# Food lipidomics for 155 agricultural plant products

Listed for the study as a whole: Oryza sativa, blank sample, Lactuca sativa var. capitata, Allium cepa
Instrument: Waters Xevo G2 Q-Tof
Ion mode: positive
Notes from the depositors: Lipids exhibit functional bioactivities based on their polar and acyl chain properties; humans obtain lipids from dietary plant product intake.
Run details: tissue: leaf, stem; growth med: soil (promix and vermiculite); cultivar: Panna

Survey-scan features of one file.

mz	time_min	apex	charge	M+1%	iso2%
128.110	8.41	6.6e2	-	-	-
427.376	8.41	6.4e2	-	-	-
864.808	8.41	5.5e2	-	-	-
890.048	8.41	5.1e2	-	-	-
811.744	8.41	4.7e2	-	-	-
718.645	8.41	4.3e2	-	-	-
535.442	8.41	4.3e2	-	-	-
155.116	8.41	4.0e2	-	-	-
167.105	8.41	3.5e2	-	-	-
1036.897	8.43	9.2e2	-	-	-
171.147	8.43	7.5e2	-	-	-
861.775	8.43	7.3e2	-	-	-
746.676	8.43	5.9e2	-	-	-
545.512	8.43	5.6e2	-	-	-
762.713	8.44	1.6e3	1	52	-
1248.353	8.44	9.2e2	-	-	-
749.625	8.44	8.9e2	-	-	-
684.648	8.44	8.5e2	-	-	-
689.609	8.44	7.4e2	-	-	-
747.680	8.44	5.8e2	-	-	-
151.122	8.44	5.7e2	-	-	-
125.107	8.44	4.7e2	-	-	-
1035.887	8.45	7.9e2	-	-	-
976.829	8.45	4.8e2	1	70	-
778.524	8.45	4.5e2	-	-	-
171.153	8.45	4.3e2	-	-	-
1022.879	8.45	3.5e2	1	68	-
912.805	8.46	9.5e2	-	-	-
863.786	8.46	7.2e2	-	-	-
427.381	8.46	5.6e2	-	-	-
780.567	8.46	4.7e2	-	-	-
886.792	8.47	9.8e2	-	-	-
893.556	8.47	6.1e2	-	-	-
1035.903	8.47	4.2e2	-	-	-
967.858	8.47	3.7e2	-	-	-
183.150	8.48	6.6e2	-	-	-
675.702	8.48	5.2e2	-	-	-
538.443	8.48	4.2e2	-	-	-
765.736	8.48	3.6e2	-	-	-
895.553	8.49	3.6e2	-	-	-
717.432	8.49	3.5e2	-	-	-
835.745	8.49	3.3e2	-	-	-
139.123	8.50	4.8e2	-	-	-
836.770	8.50	4.2e2	-	-	-
1144.374	8.50	3.5e2	-	-	-
891.829	8.51	9.5e2	-	-	-
853.736	8.51	6.8e2	-	-	-
710.484	8.51	5.9e2	-	-	-
942.856	8.51	4.5e2	-	-	-
688.494	8.51	1.2e3	-	-	-
853.727	8.51	1.2e3	-	-	-
862.789	8.51	6.4e2	-	-	-
964.859	8.51	5.9e2	1	76	-
545.519	8.51	4.5e2	-	-	-
811.757	8.52	1.3e3	-	-	-
823.762	8.52	9.7e2	-	-	-
149.023	8.52	8.1e2	-	-	-
1143.372	8.52	5.6e2	-	-	-
919.814	8.52	4.9e2	-	-	-
825.826	8.52	3.8e2	-	-	-
746.656	8.54	4.3e2	-	-	-
825.775	8.54	3.7e2	-	-	-
868.808	8.54	3.5e2	-	-	-
925.800	8.55	1.4e3	1	30	-
892.791	8.55	1.1e3	-	-	-
693.438	8.55	7.7e2	-	-	-
780.541	8.55	5.9e2	-	-	-
824.794	8.55	5.8e2	-	-	-
804.748	8.55	5.6e2	-	-	-
952.832	8.55	5.5e2	-	-	-
207.157	8.55	5.0e2	-	-	-
125.112	8.55	4.1e2	-	-	-
852.789	8.56	1.1e3	1	38	-
872.570	8.56	1.0e3	-	-	-
826.772	8.56	1.0e3	-	-	-
944.831	8.56	9.6e2	-	-	-
892.813	8.56	9.1e2	1	27	-
710.470	8.56	5.6e2	-	-	-
155.113	8.56	5.0e2	-	-	-
992.872	8.56	4.5e2	-	-	-
757.566	8.56	3.8e2	-	-	-
716.510	8.56	3.5e2	-	-	-
903.820	8.57	1.2e3	-	-	-
450.358	8.57	4.2e2	-	-	-
917.834	8.58	1.7e3	-	-	-
879.742	8.58	1.1e3	1	86	-
893.533	8.58	5.6e2	-	-	-
716.530	8.58	5.1e2	-	-	-
727.677	8.59	5.5e2	-	-	-
944.809	8.59	5.3e2	-	-	-
918.858	8.59	4.8e2	-	-	-
301.211	8.59	4.0e2	-	-	-
537.434	8.60	1.2e3	-	-	-
831.728	8.60	8.8e2	1	61	-
199.168	8.60	5.2e2	-	-	-
888.797	8.60	5.1e2	-	-	-
207.162	8.60	4.7e2	-	-	-
1203.352	8.60	3.5e2	-	-	-
687.655	8.61	1.0e3	-	-	-
728.675	8.61	6.8e2	-	-	-
669.621	8.61	6.6e2	-	-	-
1204.321	8.61	6.5e2	-	-	-
894.551	8.61	6.5e2	-	-	-
733.658	8.61	3.5e2	-	-	-
834.711	8.62	1.8e3	1	74	-
170.127	8.62	1.3e3	-	-	-
395.362	8.62	1.1e3	-	-	-
925.582	8.62	5.3e2	-	-	-
907.509	8.62	4.0e2	-	-	-
673.591	8.63	1.5e3	1	55	-
944.853	8.63	6.2e2	-	-	-
688.483	8.64	1.0e3	1	59	-
759.568	8.64	5.7e2	-	-	-
904.829	8.64	4.9e2	-	-	-
1035.901	8.64	4.8e2	-	-	-
395.377	8.64	4.1e2	-	-	-
830.719	8.64	3.4e2	-	-	-
931.816	8.64	3.3e2	-	-	-
1016.891	8.65	5.5e2	-	-	-
427.367	8.65	4.8e2	-	-	-
915.798	8.66	1.7e3	-	-	-
758.559	8.66	6.3e2	-	-	-
396.365	8.66	4.2e2	-	-	-
190.955	8.67	6.9e2	-	-	-
279.160	8.68	5.2e2	-	-	-
970.834	8.68	5.0e2	1	61	-
710.689	8.68	4.7e2	-	-	-
864.767	8.68	4.7e2	-	-	-
900.680	8.68	3.8e2	-	-	-
170.130	8.69	1.0e3	-	-	-
392.287	8.69	8.0e2	-	-	-
710.675	8.69	6.9e2	-	-	-
914.822	8.69	6.2e2	-	-	-
762.700	8.69	6.0e2	-	-	-
1017.890	8.69	3.7e2	-	-	-
872.582	8.70	1.1e3	-	-	-
129.103	8.70	5.5e2	-	-	-
782.551	8.71	6.1e2	-	-	-
733.679	8.71	3.6e2	-	-	-
792.562	8.72	1.5e3	1	25	-
893.545	8.72	1.3e3	1	87	40
907.527	8.72	8.3e2	-	-	-
929.835	8.72	7.0e2	-	-	-
338.341	8.72	6.0e2	-	-	-
889.800	8.72	5.4e2	-	-	-
906.771	8.72	3.9e2	-	-	-
841.762	8.72	3.9e2	-	-	-
877.792	8.72	3.5e2	-	-	-
863.780	8.73	1.2e3	-	-	-
712.496	8.73	8.5e2	-	-	-
711.471	8.73	6.3e2	-	-	-
801.733	8.73	4.2e2	-	-	-
689.471	8.73	3.5e2	-	-	-
862.789	8.74	1.5e3	-	-	-
927.823	8.74	1.2e3	-	-	-
114.086	8.74	8.0e2	-	-	-
155.118	8.74	6.0e2	-	-	-
714.508	8.74	6.0e2	1	43	-
687.603	8.74	5.0e2	-	-	-
203.180	8.74	4.6e2	-	-	-
748.683	8.74	4.4e2	-	-	-
840.772	8.74	4.1e2	-	-	-
784.585	8.74	3.9e2	1	68	-
782.721	8.74	3.3e2	-	-	-
732.667	8.75	8.4e2	-	-	-
183.149	8.75	8.1e2	-	-	-
888.809	8.75	5.6e2	-	-	-
952.839	8.75	3.4e2	-	-	-
688.488	8.76	1.3e3	1	45	-
756.559	8.76	9.8e2	-	-	-
712.484	8.76	7.5e2	-	-	-
745.662	8.76	6.7e2	-	-	-
850.761	8.76	4.6e2	-	-	-
991.859	8.76	4.2e2	-	-	-
797.767	8.76	4.1e2	-	-	-
782.574	8.76	3.9e2	-	-	-
393.358	8.76	3.7e2	-	-	-
746.678	8.77	1.5e3	-	-	-
111.093	8.77	9.4e2	-	-	-
724.710	8.77	9.0e2	-	-	-
710.476	8.77	8.5e2	-	-	-
679.628	8.77	5.9e2	-	-	-
188.952	8.77	5.9e2	-	-	-
139.125	8.77	5.8e2	-	-	-
125.108	8.77	5.4e2	-	-	-
191.179	8.77	5.4e2	-	-	-
754.720	8.77	4.7e2	-	-	-
678.613	8.78	1.2e3	-	-	-
537.441	8.78	1.2e3	-	-	-
713.687	8.78	1.1e3	-	-	-
950.832	8.78	1.1e3	-	-	-
866.814	8.78	1.1e3	1	35	-
863.806	8.78	8.0e2	1	86	101
788.725	8.78	7.0e2	-	-	-
967.825	8.78	6.3e2	-	-	-
689.504	8.78	5.7e2	-	-	-
810.776	8.78	4.8e2	-	-	-
795.491	8.78	4.6e2	-	-	-
748.673	8.78	4.6e2	-	-	-
1323.386	8.78	4.5e2	-	-	-
766.645	8.78	4.4e2	-	-	-
713.669	8.79	6.5e2	-	-	-
1020.873	8.79	6.5e2	-	-	-
747.611	8.79	5.0e2	-	-	-
167.034	8.79	3.5e2	-	-	-
893.505	8.80	6.0e2	-	-	-
888.799	8.80	5.6e2	-	-	-
1022.867	8.80	5.0e2	-	-	-
867.828	8.80	4.8e2	-	-	-
661.597	8.80	3.9e2	-	-	-
158.157	8.80	3.8e2	-	-	-
872.580	8.81	9.2e2	-	-	-
994.854	8.81	6.4e2	-	-	-
796.727	8.81	4.2e2	-	-	-
691.507	8.82	6.1e2	-	-	-
993.855	8.82	4.1e2	-	-	-
998.945	8.82	4.0e2	-	-	-
875.755	8.82	3.9e2	-	-	-
673.598	8.83	1.2e3	-	-	-
167.032	8.83	4.1e2	-	-	-
1055.684	8.83	3.6e2	-	-	-
892.812	8.84	1.0e3	-	-	-
149.021	8.84	8.5e2	-	-	-
748.596	8.84	4.8e2	-	-	-
171.152	8.85	5.6e2	-	-	-
879.807	8.85	3.7e2	-	-	-
856.748	8.85	3.5e2	-	-	-
993.815	8.86	5.2e2	-	-	-
156.140	8.86	3.6e2	-	-	-
695.575	8.86	3.4e2	-	-	-
967.849	8.86	7.2e2	-	-	-
992.840	8.86	7.0e2	-	-	-
301.217	8.86	6.0e2	-	-	-
151.127	8.86	5.3e2	-	-	-
692.602	8.86	4.3e2	-	-	-
954.879	8.87	1.1e3	-	-	-
825.760	8.87	9.6e2	-	-	-
423.404	8.87	5.5e2	-	-	-
674.579	8.87	5.3e2	-	-	-
894.815	8.87	5.1e2	-	-	-
279.162	8.87	4.6e2	-	-	-
891.811	8.87	8.4e2	-	-	-
537.444	8.87	7.6e2	-	-	-
802.764	8.87	6.9e2	-	-	-
129.103	8.87	4.1e2	-	-	-
892.834	8.88	9.4e2	1	60	-
968.849	8.88	7.6e2	-	-	-
967.825	8.88	5.8e2	-	-	-
427.382	8.88	4.1e2	-	-	-
720.646	8.88	4.0e2	-	-	-
392.285	8.88	4.0e2	-	-	-
694.455	8.88	3.8e2	-	-	-
1055.689	8.88	3.5e2	-	-	-
1023.892	8.88	1.5e3	1	59	-
1005.838	8.88	1.5e3	-	-	-
852.781	8.88	1.3e3	1	65	-
993.861	8.88	6.4e2	-	-	-
1004.855	8.88	5.1e2	-	-	-
920.843	8.88	4.8e2	-	-	-
881.832	8.88	4.5e2	-	-	-
711.483	8.88	4.3e2	-	-	-
928.826	8.88	4.1e2	-	-	-
1008.855	8.88	3.8e2	-	-	-
750.630	8.88	3.4e2	-	-	-
758.569	8.89	7.9e2	-	-	-
833.796	8.89	5.7e2	-	-	-
828.764	8.89	5.2e2	-	-	-
865.816	8.89	3.4e2	-	-	-
690.613	8.89	1.6e3	-	-	-
1007.832	8.89	9.9e2	-	-	-
890.806	8.89	4.4e2	-	-	-
149.932	8.89	1.2e3	-	-	-
853.810	8.89	7.6e2	-	-	-
183.154	8.89	7.2e2	-	-	-
1217.369	8.89	5.8e2	-	-	-
546.506	8.89	5.6e2	-	-	-
392.290	8.89	4.6e2	-	-	-
1064.923	8.90	7.1e2	1	34	-
301.213	8.90	5.6e2	-	-	-
882.607	8.90	3.5e2	-	-	-
832.784	8.90	1.5e3	-	-	-
828.780	8.90	6.9e2	-	-	-
749.637	8.90	4.3e2	-	-	-
747.606	8.90	4.2e2	-	-	-
1218.384	8.91	7.6e2	1	42	-
818.777	8.91	7.6e2	-	-	-
151.124	8.91	5.8e2	-	-	-
562.536	8.91	5.8e2	-	-	-
992.892	8.91	5.4e2	-	-	-
170.157	8.91	3.8e2	-	-	-
137.108	8.91	3.7e2	-	-	-
946.863	8.91	3.4e2	-	-	-
749.609	8.91	3.3e2	-	-	-
170.131	8.91	1.6e3	-	-	-
999.962	8.91	9.7e2	-	-	-
831.765	8.91	9.1e2	-	-	-
872.580	8.91	8.9e2	-	-	-
410.384	8.91	8.1e2	-	-	-
704.633	8.91	7.1e2	-	-	-
395.373	8.91	5.6e2	-	-	-
795.697	8.91	5.6e2	1	71	-
706.637	8.91	5.3e2	-	-	-
784.579	8.91	4.5e2	-	-	-
711.461	8.91	4.3e2	-	-	-
1280.379	8.92	8.0e2	-	-	-
761.691	8.92	6.9e2	-	-	-
879.615	8.92	6.7e2	-	-	-
1007.868	8.92	4.7e2	-	-	-
563.538	8.92	4.3e2	-	-	-
919.833	8.92	8.9e2	-	-	-
833.785	8.92	7.2e2	1	41	-
853.794	8.92	6.2e2	-	-	-
818.763	8.92	4.6e2	1	74	-
1281.358	8.92	4.1e2	-	-	-
190.959	8.93	1.2e3	-	-	-
782.708	8.93	5.6e2	-	-	-
780.529	8.93	5.4e2	-	-	-
301.216	8.93	4.4e2	-	-	-
756.560	8.93	4.2e2	-	-	-
717.443	8.93	4.1e2	-	-	-
156.140	8.93	4.0e2	-	-	-
917.826	8.93	1.3e3	-	-	-
111.090	8.93	6.5e2	-	-	-
114.092	8.93	6.4e2	-	-	-
931.858	8.93	4.5e2	-	-	-
1000.949	8.93	4.0e2	-	-	-
825.766	8.93	3.8e2	-	-	-
716.521	8.93	3.4e2	-	-	-
169.134	8.93	1.7e3	-	-	-
918.843	8.93	1.6e3	-	-	-
904.831	8.93	1.4e3	-	-	-
966.840	8.93	5.1e2	-	-	-
880.813	8.93	3.7e2	-	-	-
944.873	8.94	5.7e2	-	-	-
734.668	8.94	5.4e2	-	-	-
891.836	8.94	5.3e2	-	-	-
754.732	8.94	4.9e2	-	-	-
881.756	8.94	4.8e2	-	-	-
279.155	8.94	4.4e2	-	-	-
822.753	8.94	4.0e2	-	-	-
710.478	8.94	6.0e2	-	-	-
832.761	8.94	5.8e2	-	-	-
125.109	8.94	5.8e2	-	-	-
409.385	8.95	1.4e3	-	-	-
207.161	8.95	4.9e2	-	-	-
740.712	8.95	3.7e2	-	-	-
338.341	8.95	3.4e2	-	-	-
167.040	8.95	3.4e2	-	-	-
137.108	8.95	3.4e2	-	-	-
838.784	8.95	1.5e3	-	-	-
690.518	8.95	7.9e2	-	-	-
866.828	8.95	6.0e2	-	-	-
689.507	8.95	4.5e2	-	-	-
205.194	8.95	3.6e2	-	-	-
881.633	8.95	3.5e2	-	-	-
992.889	8.95	3.5e2	-	-	-
395.361	8.96	8.8e2	-	-	-
866.804	8.96	4.1e2	-	-	-
965.802	8.97	1.4e3	-	-	-
760.690	8.97	1.1e3	-	-	-
879.808	8.97	7.4e2	-	-	-
111.097	8.97	6.4e2	-	-	-
410.399	8.97	4.8e2	-	-	-
831.742	8.97	4.0e2	-	-	-
818.779	8.97	3.8e2	-	-	-
998.961	8.97	1.5e3	-	-	-
706.647	8.97	7.9e2	-	-	-
191.176	8.97	4.3e2	-	-	-
735.694	8.97	3.6e2	-	-	-
838.798	8.98	1.3e3	-	-	-
905.828	8.98	5.4e2	-	-	-
697.583	8.98	3.6e2	-	-	-
715.434	8.98	3.4e2	-	-	-
690.505	8.98	1.2e3	-	-	-
945.872	8.98	7.8e2	-	-	-
851.802	8.98	5.9e2	-	-	-
129.105	8.98	4.8e2	-	-	-
890.534	8.98	4.4e2	-	-	-
891.807	8.98	4.3e2	-	-	-
450.355	8.98	3.4e2	-	-	-
998.980	8.98	9.1e2	-	-	-
114.096	8.98	4.9e2	-	-	-
1394.267	8.98	4.2e2	-	-	-
1279.354	8.98	3.6e2	-	-	-
895.556	8.98	3.4e2	-	-	-
424.402	8.99	1.7e3	-	-	-
943.855	8.99	7.0e2	-	-	-
907.767	8.99	4.5e2	-	-	-
301.211	8.99	4.5e2	-	-	-
676.607	8.99	1.4e3	-	-	-
171.152	8.99	7.5e2	-	-	-
993.888	8.99	5.3e2	-	-	-
733.647	8.99	5.2e2	-	-	-
882.775	8.99	3.8e2	-	-	-
1368.250	8.99	3.6e2	-	-	-
943.845	9.00	8.2e2	-	-	-
427.375	9.00	5.8e2	1	46	-
665.615	9.00	5.1e2	-	-	-
137.109	9.00	5.0e2	-	-	-
666.637	9.00	3.4e2	-	-	-
